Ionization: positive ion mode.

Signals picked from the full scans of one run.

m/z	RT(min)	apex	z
142.967	0.07	1.9e1	-
186.961	0.08	2.2e1	-
135.941	0.11	1.2e1	-
107.952	0.11	1.0e1	-
118.942	0.15	1.1e1	-
143.960	0.18	2.3e1	-
135.947	0.18	1.2e1	-
186.957	0.19	2.0e1	-
112.958	0.22	1.2e1	-
143.964	0.30	2.4e1	-
143.958	0.36	2.2e1	-
128.953	0.37	3.8e1	-
145.933	0.39	2.6e1	-
135.951	0.41	1.1e1	-
186.959	0.41	2.7e1	-
143.963	0.45	2.3e1	-
135.945	0.51	1.6e1	-
142.960	0.52	1.2e1	-
128.955	0.53	3.6e1	-
145.935	0.54	2.3e1	-
112.959	0.56	1.1e1	-
118.943	0.57	1.6e1	-
142.965	0.57	1.4e1	-
143.961	0.60	2.0e1	-
135.949	0.62	1.4e1	-
117.938	0.63	2.5e1	-
128.953	0.63	3.4e1	-
107.950	0.65	1.2e1	-
146.167	0.68	4.4e1	-
156.016	0.69	1.6e1	-
411.923	0.70	5.4e1	-
613.876	0.70	5.3e1	-
701.786	0.70	5.2e1	-
528.875	0.70	5.1e1	-
498.909	0.70	4.0e1	-
442.876	0.70	3.9e1	-
754.857	0.70	3.7e1	-
298.938	0.70	3.4e1	-
243.012	0.70	3.3e1	-
185.961	0.70	3.2e1	-
130.021	0.70	3.0e1	-
568.851	0.70	2.5e1	-
868.840	0.70	2.4e1	-
203.918	0.70	1.8e1	-
257.939	0.70	1.6e1	-
538.887	0.70	1.4e1	-
452.898	0.71	4.7e1	-
557.853	0.71	4.5e1	-
327.898	0.71	4.2e1	-
483.855	0.71	4.1e1	-
272.947	0.71	3.7e1	-
443.869	0.71	3.6e1	-
116.988	0.71	3.4e1	-
482.864	0.71	3.2e1	-
786.800	0.71	3.1e1	-
756.845	0.71	2.9e1	-
646.842	0.71	2.7e1	-
233.925	0.71	2.5e1	-
328.898	0.71	2.2e1	-
110.319	0.71	2.2e1	-
713.772	0.71	2.0e1	-
873.789	0.71	1.6e1	-
370.871	0.71	1.6e1	-
898.802	0.71	1.5e1	-
400.822	0.71	1.2e1	-
101.024	0.71	1.1e1	-
422.883	0.71	1.1e1	-
441.870	0.72	5.7e1	-
100.025	0.72	4.7e1	-
117.945	0.72	4.3e1	-
105.004	0.72	3.9e1	-
222.908	0.72	3.2e1	-
115.990	0.72	2.8e1	-
582.891	0.72	2.3e1	-
245.869	0.72	2.0e1	-
331.857	0.72	1.2e1	-
129.032	0.73	5.7e1	-
256.944	0.73	4.1e1	-
368.872	0.73	3.5e1	-
224.908	0.73	3.0e1	-
559.830	0.73	2.2e1	-
153.033	0.73	2.0e1	-
153.954	0.73	1.3e1	-
599.788	0.74	1.7e1	-
105.967	0.74	1.3e1	-
376.808	0.79	5.5e1	-
1144.464	0.79	5.8e1	-
1592.267	0.79	5.4e1	-
1132.481	0.79	4.9e1	-
296.067	0.83	4.6e1	-
528.760	0.83	3.7e1	-
158.919	0.84	2.5e1	-
120.066	0.85	4.2e1	-
149.064	0.85	5.7e1	-
169.059	0.86	3.3e1	-
332.798	0.86	1.5e1	-
134.051	0.87	4.4e1	-
285.015	0.87	2.7e1	-
118.085	0.88	3.0e1	-
543.122	0.88	2.2e1	-
277.034	0.88	2.0e1	-
145.052	0.89	1.4e1	-
591.038	0.90	3.2e1	-
130.968	0.90	1.4e1	-
351.076	0.93	2.6e1	-
161.092	0.94	5.2e1	-
134.046	0.94	3.7e1	-
432.171	0.94	2.7e1	-
143.036	0.94	2.0e1	-
1080.266	0.95	5.8e1	-
109.028	0.95	5.3e1	-
1750.549	0.95	5.3e1	-
883.752	0.95	4.3e1	-
686.245	0.95	3.6e1	-
525.661	0.95	3.5e1	-
294.012	0.95	2.9e1	-
115.038	0.95	2.8e1	-
475.180	0.95	2.8e1	-
112.051	0.96	4.4e1	-
414.043	0.96	4.3e1	-
152.056	0.96	3.5e1	-
577.104	0.96	3.4e1	-
631.148	0.96	3.0e1	-
189.040	0.96	2.1e1	-
726.207	0.96	1.8e1	-
559.079	0.96	1.4e1	-
146.092	0.96	3.6e1	-
859.123	0.97	5.8e1	-
776.111	0.97	4.7e1	-
805.177	0.97	3.7e1	-
120.067	0.97	1.5e1	-
875.091	0.98	1.6e1	-
501.032	0.99	4.7e1	-
874.070	0.99	2.3e1	-
368.000	0.99	1.6e1	-
1239.182	0.99	1.5e1	-
210.942	0.99	1.3e1	-
203.055	1.00	1.3e1	-
324.009	1.01	1.6e1	-
518.000	1.01	1.5e1	-
264.019	1.01	2.6e1	-
629.937	1.01	1.3e1	-
460.201	1.02	5.4e1	-
105.110	1.02	1.1e1	-
230.993	1.04	2.1e1	-
233.977	1.04	1.6e1	-
543.131	1.04	1.4e1	-
141.962	1.05	1.5e1	-
157.015	1.06	4.9e1	-
254.973	1.08	1.3e1	-
129.018	1.08	1.1e1	-
148.062	1.09	3.8e1	-
128.951	1.10	1.4e1	-
138.056	1.10	1.2e1	-
231.969	1.11	1.6e1	-
159.948	1.11	1.4e1	-
277.031	1.12	5.1e1	-
322.970	1.12	3.7e1	-
205.951	1.12	3.5e1	-
321.967	1.12	3.1e1	-
334.968	1.12	2.5e1	-
130.973	1.12	1.3e1	-
185.007	1.12	4.1e1	-
275.989	1.12	2.5e1	-
543.125	1.12	2.0e1	-
286.931	1.13	1.3e1	-
333.970	1.15	1.4e1	-
362.998	1.17	2.9e1	-
337.088	1.17	1.1e1	-
276.123	1.18	4.6e1	-
325.043	1.18	2.8e1	-
383.076	1.18	2.0e1	-
113.964	1.20	2.3e1	-
158.962	1.20	2.0e1	-
128.952	1.22	2.4e1	-
148.064	1.23	2.7e1	-
365.111	1.24	4.9e1	-
104.109	1.24	3.7e1	-
277.107	1.25	3.9e1	-
157.014	1.25	3.2e1	-
152.058	1.29	3.8e1	-
143.960	1.29	1.1e1	-
460.201	1.29	2.2e1	-
396.038	1.29	2.1e1	-
169.991	1.29	1.6e1	-
119.093	1.29	1.2e1	-
365.106	1.30	4.1e1	-
263.013	1.30	3.6e1	-
112.051	1.31	2.6e1	-
136.064	1.32	4.5e1	-
161.095	1.33	4.2e1	-
128.956	1.33	2.5e1	-
130.968	1.34	2.7e1	-
365.100	1.34	3.0e1	-
104.106	1.34	2.6e1	-
124.037	1.34	1.6e1	-
130.050	1.34	1.2e1	-
364.063	1.35	4.4e1	-
128.952	1.35	2.6e1	-
141.962	1.36	4.5e1	-
